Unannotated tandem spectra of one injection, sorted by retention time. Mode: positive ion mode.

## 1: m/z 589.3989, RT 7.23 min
181.1284 [10]
209.0943 [15]
268.0895 [5]
322.1442 [100]
323.0343 [13]
381.2054 [12]
393.2015 [88]
499.9643 [5]
501.0331 [11]
506.2609 [49]
526.9602 [22]
527.9570 [56]
528.9384 [43]
529.9500 [13]
530.9501 [36]
531.9888 [11]
542.9724 [5]
544.0068 [9]
556.9640 [8]
559.9283 [8]
570.9237 [8]
586.8895 [12]

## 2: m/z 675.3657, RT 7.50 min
415.1920 [7]
490.2279 [4]
500.1930 [4]
528.3387 [7]
534.3068 [6]
544.2454 [4]
585.2803 [22]
586.2761 [7]
603.2480 [8]
604.2590 [4]
613.3128 [11]
629.3133 [16]
630.3211 [5]
631.2831 [100]
632.2570 [30]
633.2880 [5]
639.2736 [9]
647.2940 [16]
648.3307 [6]
657.2643 [59]
658.2809 [24]
659.2954 [4]

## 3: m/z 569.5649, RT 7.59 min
353.1739 [13]
509.2042 [100]
510.2258 [30]
511.2552 [6]

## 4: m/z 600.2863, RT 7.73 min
240.9526 [8]
271.0154 [10]
304.9287 [9]
312.9523 [9]
349.9751 [22]
352.0894 [77]
352.9534 [8]
368.0453 [100]
369.1316 [21]
410.1243 [12]
411.0851 [9]
436.0309 [67]
437.1037 [12]
474.2127 [17]
532.0709 [11]
568.9425 [17]
579.3350 [9]
580.9152 [9]
581.1503 [21]
582.1205 [20]
583.2086 [25]
583.9692 [10]

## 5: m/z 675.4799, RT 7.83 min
500.2716 [5]
528.2100 [6]
534.2891 [5]
569.2742 [3]
585.2672 [19]
586.3312 [8]
603.3038 [13]
604.2949 [4]
613.2454 [15]
614.2758 [9]
629.2814 [14]
630.2605 [5]
631.2846 [100]
632.3030 [41]
633.2436 [4]
639.2642 [10]
647.3050 [17]
648.2568 [6]
657.3055 [73]
658.2387 [23]
659.3259 [4]

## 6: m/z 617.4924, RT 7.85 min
181.1745 [6]
209.0831 [26]
293.9233 [7]
296.1720 [6]
321.7196 [18]
322.1248 [94]
322.8449 [5]
323.0727 [9]
361.4296 [6]
393.1657 [35]
409.1959 [19]
421.2055 [100]
422.2298 [11]
504.2818 [7]
559.0671 [5]
570.7912 [10]
572.9148 [6]
586.9318 [19]
588.9431 [5]
598.9830 [5]
600.1120 [5]
600.8807 [6]

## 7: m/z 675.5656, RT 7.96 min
529.2378 [10]
585.2365 [29]
585.3707 [8]
587.0208 [6]
603.2257 [8]
604.2039 [7]
613.2839 [15]
614.3258 [8]
616.0105 [7]
629.3398 [15]
630.2169 [8]
631.2664 [100]
632.3219 [38]
633.2332 [7]
639.2715 [8]
641.2227 [6]
644.0189 [8]
648.3195 [8]
656.1875 [13]
657.2609 [62]
658.2581 [47]
659.3003 [13]

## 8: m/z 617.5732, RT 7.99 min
209.0996 [22]
294.0804 [9]
322.1235 [100]
323.0303 [8]
393.0568 [20]
393.2523 [24]
409.1836 [10]
421.1842 [74]
422.2242 [9]
534.3253 [17]
554.9646 [12]
572.9705 [28]
573.9785 [9]
580.9406 [12]
584.9739 [41]
585.9515 [13]
586.8849 [19]
598.2368 [9]
598.9581 [9]
599.2457 [18]
600.4283 [17]
601.1013 [18]

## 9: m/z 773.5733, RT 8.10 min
242.0299 [4]
244.0670 [4]
277.0544 [3]
292.0261 [12]
321.0789 [4]
466.1932 [18]
512.2208 [25]
513.1964 [3]
528.2003 [8]
530.1796 [100]
531.2142 [27]
535.0792 [8]
536.0826 [3]

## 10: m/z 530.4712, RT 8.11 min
205.1175 [18]
241.9485 [14]
244.0588 [13]
246.0260 [8]
264.0679 [14]
264.9426 [7]
276.0215 [8]
277.0316 [28]
290.0457 [9]
291.9858 [100]
293.0215 [25]
321.1359 [21]
466.1764 [89]
467.2009 [36]
494.2002 [13]
495.1818 [8]
499.1179 [7]
501.1040 [7]
511.3515 [9]
512.1768 [80]
512.8999 [11]
513.1932 [29]

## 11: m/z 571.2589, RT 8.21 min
510.9970 [28]
512.0023 [13]
538.9867 [16]
539.9901 [10]
540.9217 [9]
555.9771 [100]
556.9282 [37]
557.9563 [9]

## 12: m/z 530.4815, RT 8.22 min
241.0219 [8]
241.9365 [18]
243.9757 [26]
277.0359 [26]
292.0170 [100]
293.0539 [23]
321.0746 [19]
411.1475 [10]
431.4596 [9]
447.3969 [9]
466.1706 [58]
467.1635 [15]
468.2057 [15]
472.0346 [9]
473.2094 [10]
477.1469 [14]
496.3130 [7]
497.0529 [16]
511.2890 [40]
512.1038 [92]
513.1444 [24]
514.0907 [8]

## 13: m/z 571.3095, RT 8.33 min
510.9744 [22]
511.9827 [8]
520.9825 [13]
521.9636 [15]
523.0190 [13]
524.1107 [4]
525.0264 [22]
526.0066 [10]
527.0060 [4]
539.0155 [21]
539.9857 [13]
540.9313 [7]
552.9907 [100]
553.9655 [39]
554.9399 [25]
555.9745 [83]
556.9331 [22]
557.9694 [5]

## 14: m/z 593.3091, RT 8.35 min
506.0055 [3]
529.2129 [7]
530.2184 [14]
531.2156 [15]
533.0044 [3]
533.9885 [4]
542.9366 [13]
543.9283 [6]
546.9442 [8]
547.9226 [5]
559.8688 [3]
560.9254 [7]
561.9301 [6]
562.9275 [6]
564.9613 [10]
565.9537 [4]
574.9911 [13]
575.9738 [12]
576.9554 [10]
577.9202 [100]
578.9035 [31]
579.8751 [7]

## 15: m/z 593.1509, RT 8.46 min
505.9674 [4]
512.0715 [4]
518.9963 [4]
530.1754 [8]
531.2136 [12]
533.9196 [5]
535.0358 [4]
543.9294 [3]
546.9562 [31]
547.9204 [6]
556.2546 [5]
560.9148 [12]
561.9797 [48]
562.9686 [38]
563.9573 [100]
564.9565 [40]
565.9502 [6]
574.9779 [9]
576.1207 [6]
576.9043 [11]
577.8998 [25]
578.8654 [12]

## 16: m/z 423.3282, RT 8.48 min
223.1039 [22]
265.0561 [16]
277.1660 [37]
281.0854 [21]
295.1793 [17]
338.2159 [17]
342.0488 [29]
350.1445 [22]
363.2466 [25]
363.9926 [17]
365.1568 [27]
369.0414 [29]
370.1223 [16]
379.1085 [29]
382.1030 [17]
387.2224 [33]
393.1519 [27]
403.2830 [19]
404.2159 [53]
405.2143 [71]
406.2281 [100]
407.1782 [63]

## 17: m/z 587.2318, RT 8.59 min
302.9999 [21]
303.9556 [3]
313.0096 [3]
330.9932 [88]
331.9903 [14]
409.3246 [4]
523.0071 [3]
526.9304 [53]
527.9570 [22]
554.9211 [100]
555.9176 [24]
556.9581 [7]
558.9125 [4]

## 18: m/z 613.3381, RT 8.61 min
354.1083 [10]
362.0055 [9]
407.0568 [12]
467.3146 [33]
468.2445 [23]
471.2774 [9]
484.2357 [13]
485.2385 [36]
486.2697 [15]
549.1754 [14]
568.2050 [100]
569.1494 [19]
569.3687 [16]
570.0808 [12]
570.2700 [12]
570.9133 [8]
579.9652 [10]
580.8955 [15]
593.9665 [13]
595.0826 [44]
596.2455 [98]
597.2499 [27]

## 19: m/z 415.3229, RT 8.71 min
119.1096 [100]
120.0929 [14]
133.1095 [15]
150.9639 [6]
246.9632 [9]
251.0865 [4]
259.0712 [6]
260.0223 [3]
276.9667 [17]
279.1224 [4]
295.0060 [26]
397.1595 [16]
413.3364 [3]

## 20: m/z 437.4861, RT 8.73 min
159.1058 [7]
161.0206 [51]
176.9280 [6]
183.2093 [11]
217.0110 [6]
243.1926 [10]
253.1155 [9]
260.9906 [10]
273.1175 [20]
279.0939 [18]
291.0925 [9]
303.0980 [100]
304.0772 [14]
319.1437 [9]
375.2435 [14]
390.9575 [8]
407.1128 [18]
408.0860 [8]
416.9282 [11]
418.2154 [23]
419.1949 [25]
421.2091 [19]

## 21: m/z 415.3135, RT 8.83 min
117.1091 [5]
119.0869 [100]
120.1076 [17]
127.0312 [5]
133.0583 [15]
177.1376 [7]
187.0752 [4]
247.0328 [12]
277.0597 [10]
278.9964 [5]
295.0449 [48]
347.1791 [4]
352.0289 [4]
370.0277 [6]
375.1898 [4]
378.1891 [4]
396.0481 [7]
396.2995 [16]
397.1947 [25]
398.1123 [5]
398.2849 [8]
399.1990 [5]

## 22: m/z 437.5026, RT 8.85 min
124.0638 [6]
133.1738 [7]
161.1025 [57]
273.0719 [4]
277.2493 [6]
290.1159 [6]
303.0308 [16]
345.2719 [5]
346.1320 [7]
351.2952 [5]
369.3032 [4]
389.9957 [4]
391.0775 [6]
392.1817 [7]
393.0528 [13]
403.1172 [6]
407.0579 [10]
418.2652 [100]
419.2560 [46]
420.2595 [32]
421.2072 [26]
421.6751 [5]

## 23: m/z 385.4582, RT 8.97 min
201.0568 [8]
208.9246 [6]
215.1184 [6]
217.0916 [8]
223.0474 [7]
237.1361 [9]
239.0926 [8]
241.0564 [13]
249.1380 [6]
255.1194 [7]
259.0416 [7]
271.0823 [9]
273.1656 [7]
325.0913 [7]
338.1588 [8]
339.2141 [8]
349.2030 [18]
355.2646 [9]
366.2631 [48]
366.6568 [12]
367.1806 [100]
368.2591 [34]

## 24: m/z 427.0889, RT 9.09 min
173.0931 [20]
174.0914 [12]
243.1556 [5]
245.1423 [100]
246.1620 [13]
297.1663 [3]

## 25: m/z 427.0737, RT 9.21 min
147.0722 [5]
160.1699 [4]
173.0903 [38]
174.0635 [15]
231.1635 [10]
243.1844 [5]
244.1429 [6]
245.1563 [100]
246.1729 [7]
279.1853 [3]
297.1911 [7]
392.3720 [5]
407.2031 [8]
408.2458 [12]
409.2182 [9]
410.2623 [5]

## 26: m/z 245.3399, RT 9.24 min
172.9745 [4]
174.0800 [100]
174.9933 [5]
176.0510 [23]
201.1170 [4]
217.0694 [3]

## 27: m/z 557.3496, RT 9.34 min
513.0018 [4]
525.0088 [47]
525.9935 [30]
526.9446 [9]
539.0056 [100]
539.9847 [33]
540.9638 [6]

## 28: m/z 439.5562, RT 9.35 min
161.0933 [100]
162.0807 [6]
174.1035 [5]
243.1745 [5]
245.1850 [14]
253.1265 [5]
278.9656 [4]
279.1946 [9]
280.1467 [8]
340.2117 [4]
352.2105 [5]
387.2990 [4]
402.2853 [7]
403.2218 [16]
404.1922 [6]
420.2180 [13]
421.1112 [33]
421.3270 [9]
422.2616 [14]
423.1802 [10]
423.3567 [7]
429.9106 [5]

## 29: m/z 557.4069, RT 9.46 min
272.9972 [6]
286.9907 [12]
513.0969 [6]
525.0258 [43]
526.0396 [33]
526.9598 [9]
538.9872 [100]
539.9686 [32]
540.9908 [8]

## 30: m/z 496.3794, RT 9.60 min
236.0989 [13]
478.3228 [100]
479.3049 [37]
480.3430 [4]

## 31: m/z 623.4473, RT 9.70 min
333.1157 [4]
350.9802 [4]
369.1050 [42]
405.1794 [7]
423.1687 [100]
424.2017 [16]
441.1790 [7]
442.1975 [7]
464.0220 [4]
477.1441 [42]
478.2282 [8]
495.1402 [35]
496.1329 [9]
507.1699 [5]
551.1190 [54]
552.1224 [8]
553.0193 [8]
569.0903 [50]
570.0687 [10]
604.4352 [9]
604.8065 [4]
606.4570 [7]

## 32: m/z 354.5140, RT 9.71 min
294.3142 [49]
295.2936 [14]
312.3223 [4]
336.3008 [100]
337.2795 [26]

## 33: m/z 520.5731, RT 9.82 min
184.0293 [25]
502.2908 [100]
503.2628 [28]
504.2554 [5]

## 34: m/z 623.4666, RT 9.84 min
369.0061 [26]
423.1944 [58]
424.2692 [24]
477.1687 [58]
491.3010 [20]
495.3251 [20]
535.2488 [20]
551.1149 [51]
569.1584 [77]
570.1882 [39]
575.8929 [28]
576.1365 [33]
576.9077 [41]
586.2921 [21]
587.9649 [25]
592.6364 [20]
603.8765 [27]
604.3962 [100]
605.4038 [30]
606.3111 [29]
607.2695 [34]
614.2590 [32]

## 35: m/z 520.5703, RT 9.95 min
184.0364 [33]
266.1106 [3]
356.2498 [5]
457.2537 [4]
461.2427 [4]
475.1933 [3]
483.3589 [6]
501.1123 [6]
502.2707 [100]
503.2686 [38]
504.1451 [6]
510.5271 [3]
511.7325 [4]

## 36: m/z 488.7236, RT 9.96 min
230.0182 [4]
256.0507 [5]
264.0431 [7]
274.0944 [4]
290.0582 [3]
292.0518 [4]
298.1113 [4]
316.0977 [5]
332.0984 [7]
436.2449 [28]
452.2624 [5]
454.2715 [100]
470.2202 [50]
471.2518 [19]
472.2327 [86]

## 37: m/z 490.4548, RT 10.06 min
256.1118 [4]
292.0585 [5]
298.1606 [3]
316.1152 [4]
436.2466 [15]
437.2947 [7]
454.2647 [89]
455.2531 [26]
456.2889 [5]
472.2462 [100]
473.2198 [26]
474.2384 [4]

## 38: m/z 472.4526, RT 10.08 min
230.0742 [10]
248.0248 [5]
298.1403 [4]
316.0998 [8]
324.0648 [3]
342.1055 [4]
436.2632 [28]
437.2232 [8]
454.2511 [100]
455.2425 [31]
456.2570 [17]

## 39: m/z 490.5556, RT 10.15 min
229.9768 [4]
256.1044 [4]
274.0013 [4]
292.0504 [11]
316.1501 [4]
436.2041 [11]
437.2268 [6]
454.2245 [87]
455.2339 [23]
456.2716 [3]
472.2719 [100]
473.2426 [24]
474.2984 [4]

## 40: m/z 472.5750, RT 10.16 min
274.0723 [3]
316.1196 [13]
342.1117 [3]
454.2480 [100]
455.2231 [36]
456.2475 [6]

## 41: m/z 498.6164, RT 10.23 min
236.1006 [11]
480.3066 [100]
481.2741 [26]
482.3516 [3]

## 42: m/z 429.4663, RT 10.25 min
147.0442 [4]
161.0936 [11]
175.0719 [4]
176.0724 [24]
177.0537 [8]
247.1484 [100]
248.1628 [15]
340.1791 [5]
341.1313 [5]
342.1779 [3]
358.2951 [6]
383.2820 [4]
410.2945 [15]
411.2319 [5]
412.3808 [5]
413.2752 [8]

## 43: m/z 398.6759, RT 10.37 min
128.0332 [3]
296.3113 [12]
338.3080 [98]
339.2831 [32]
380.3279 [100]
381.2968 [20]
382.2494 [4]

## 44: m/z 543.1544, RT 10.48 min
242.0030 [3]
243.0577 [17]
243.9755 [4]
272.0017 [100]
272.9818 [17]
393.1712 [5]
485.1778 [12]
494.0146 [5]
497.0292 [9]
510.0518 [3]
511.0401 [6]
512.0114 [3]
523.3721 [6]
524.0505 [6]
524.3291 [7]
525.0088 [71]
526.0089 [26]
526.3480 [6]
526.9832 [9]

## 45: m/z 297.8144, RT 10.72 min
161.1782 [46]
163.1434 [20]
180.8968 [20]
239.1154 [17]
255.1472 [16]
271.3343 [17]
278.1765 [73]
279.1885 [100]
279.9891 [27]

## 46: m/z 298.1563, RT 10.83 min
106.9905 [5]
125.0395 [4]
162.9343 [5]
166.1447 [5]
173.0214 [4]
179.9826 [4]
183.0758 [19]
190.8342 [4]
221.9280 [5]
243.1841 [5]
261.1648 [17]
268.7717 [5]
270.0113 [6]
278.1808 [15]
279.1902 [100]
280.0727 [20]
287.2405 [4]

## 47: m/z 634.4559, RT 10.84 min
280.0843 [12]
291.1899 [13]
294.1064 [9]
299.0911 [11]
308.1083 [23]
309.0900 [7]
322.1245 [21]
323.1577 [6]
326.0700 [7]
335.1378 [13]
336.1306 [15]
421.1588 [8]
435.2286 [6]
449.1980 [9]
491.2000 [5]
507.1797 [59]
508.2175 [6]
521.2238 [79]
522.2278 [15]
523.2220 [7]
617.2847 [100]
618.2236 [25]

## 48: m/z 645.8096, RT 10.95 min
200.0389 [12]
201.0068 [7]
218.0885 [25]
303.2578 [53]
304.2786 [9]
341.2408 [7]
359.2177 [9]
377.3042 [21]
384.1850 [9]
428.2530 [20]
429.3273 [9]
430.2813 [14]
437.0586 [9]
482.3782 [9]
499.3030 [13]
600.2644 [6]
610.3337 [12]
626.2689 [8]
627.2960 [37]
628.2916 [100]
629.2439 [31]
630.2634 [17]

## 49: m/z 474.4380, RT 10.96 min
297.3273 [4]
437.3191 [4]
438.2711 [34]
439.2764 [15]
440.2649 [6]
442.2278 [9]
455.2980 [30]
456.2793 [100]
457.2948 [28]
458.4186 [3]

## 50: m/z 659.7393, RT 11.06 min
214.0943 [7]
232.0675 [20]
283.0190 [15]
301.0983 [7]
303.2780 [41]
304.2732 [23]
341.2397 [10]
359.2432 [19]
377.1523 [10]
400.3361 [6]
410.3110 [13]
428.2809 [44]
451.1308 [10]
495.3769 [12]
513.2679 [25]
514.2498 [6]
624.2413 [7]
631.4281 [7]
641.3348 [34]
642.2960 [100]
643.2872 [39]
644.2734 [9]

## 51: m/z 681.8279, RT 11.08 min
360.1259 [13]
405.1049 [8]
424.2392 [10]
449.2294 [7]
469.2895 [7]
493.2645 [10]
534.3038 [19]
535.2551 [57]
535.3995 [15]
536.3005 [25]
537.2876 [27]
553.2892 [71]
554.3312 [30]
555.3490 [36]
570.3339 [10]
636.2791 [100]
637.2626 [45]
638.3143 [60]
639.2912 [10]
664.3313 [70]
665.3152 [23]
666.2750 [23]

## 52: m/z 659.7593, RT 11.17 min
214.0185 [15]
215.0810 [14]
232.0778 [58]
303.2245 [84]
304.2542 [14]
359.2384 [33]
377.2786 [30]
384.2628 [17]
428.3015 [30]
429.2979 [12]
430.2315 [35]
513.3080 [30]
515.3100 [12]
624.2704 [15]
626.2714 [25]
627.2942 [12]
641.3635 [59]
642.3029 [100]
643.2406 [33]
643.4279 [14]
644.2004 [28]
644.4434 [11]

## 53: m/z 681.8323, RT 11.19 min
405.0991 [14]
407.1145 [19]
424.1847 [16]
535.2692 [46]
536.3167 [42]
537.2374 [32]
537.4434 [14]
553.3447 [71]
554.3535 [33]
555.3368 [76]
636.3893 [90]
637.3093 [59]
638.2471 [71]
638.4492 [27]
639.2578 [18]
650.3854 [40]
651.3903 [30]
662.2715 [17]
663.4719 [18]
664.3378 [100]
665.3264 [49]
666.3236 [42]

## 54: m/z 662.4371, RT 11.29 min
218.0956 [17]
236.0948 [4]
336.1596 [98]
337.1374 [19]
354.1183 [7]
449.2434 [31]
450.2136 [6]
467.2093 [4]
477.2341 [3]
549.2306 [100]
550.2064 [19]
551.2313 [3]

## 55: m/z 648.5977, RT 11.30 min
308.1902 [8]
322.0919 [8]
336.0994 [7]
350.1945 [3]
354.2094 [3]
435.2549 [5]
436.2199 [3]
463.1024 [4]
521.2172 [6]
534.2938 [11]
535.2232 [24]
536.2661 [4]
584.1747 [3]
639.4852 [5]
640.2653 [100]
641.2623 [27]

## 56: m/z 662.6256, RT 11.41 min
218.0981 [9]
236.0463 [5]
336.1217 [93]
337.1069 [12]
354.1523 [4]
449.2116 [40]
450.1462 [6]
549.2420 [100]
550.2330 [27]

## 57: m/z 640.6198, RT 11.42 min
186.0774 [10]
196.0790 [100]
197.0738 [17]
214.0941 [53]
215.0880 [7]
314.0833 [7]
427.1689 [29]
428.2295 [9]
527.1973 [35]
528.2317 [14]
612.1344 [9]
613.2988 [5]

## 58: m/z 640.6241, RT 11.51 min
186.0996 [5]
196.1183 [100]
197.0919 [15]
214.0959 [55]
215.0348 [3]
314.1247 [3]
427.2471 [33]
428.2684 [11]
445.2041 [5]
527.2614 [38]
528.1722 [17]
529.2201 [3]
612.2717 [23]
613.2261 [5]

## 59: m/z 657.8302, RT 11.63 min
638.4640 [15]
639.5656 [4]
640.2798 [100]
641.2572 [39]
642.2416 [6]

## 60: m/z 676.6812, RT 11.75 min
218.0546 [17]
232.0900 [11]
236.1294 [5]
336.1067 [94]
337.1547 [17]
338.0879 [4]
350.1658 [52]
351.0957 [10]
354.1078 [10]
368.1644 [6]
449.2073 [17]
450.2055 [4]
463.1963 [33]
464.1941 [12]
481.1181 [4]
549.2166 [58]
550.2483 [20]
563.2051 [100]
564.2263 [28]
565.3378 [3]

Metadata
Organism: Fungi
Acquired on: amaZon X
Preparation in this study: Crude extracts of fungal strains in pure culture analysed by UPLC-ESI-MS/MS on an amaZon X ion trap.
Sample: setting: root endosphere isolate; method: UPLC-ESI-MS/MS, amaZon X; material: crude extract of pure fungal culture
Title: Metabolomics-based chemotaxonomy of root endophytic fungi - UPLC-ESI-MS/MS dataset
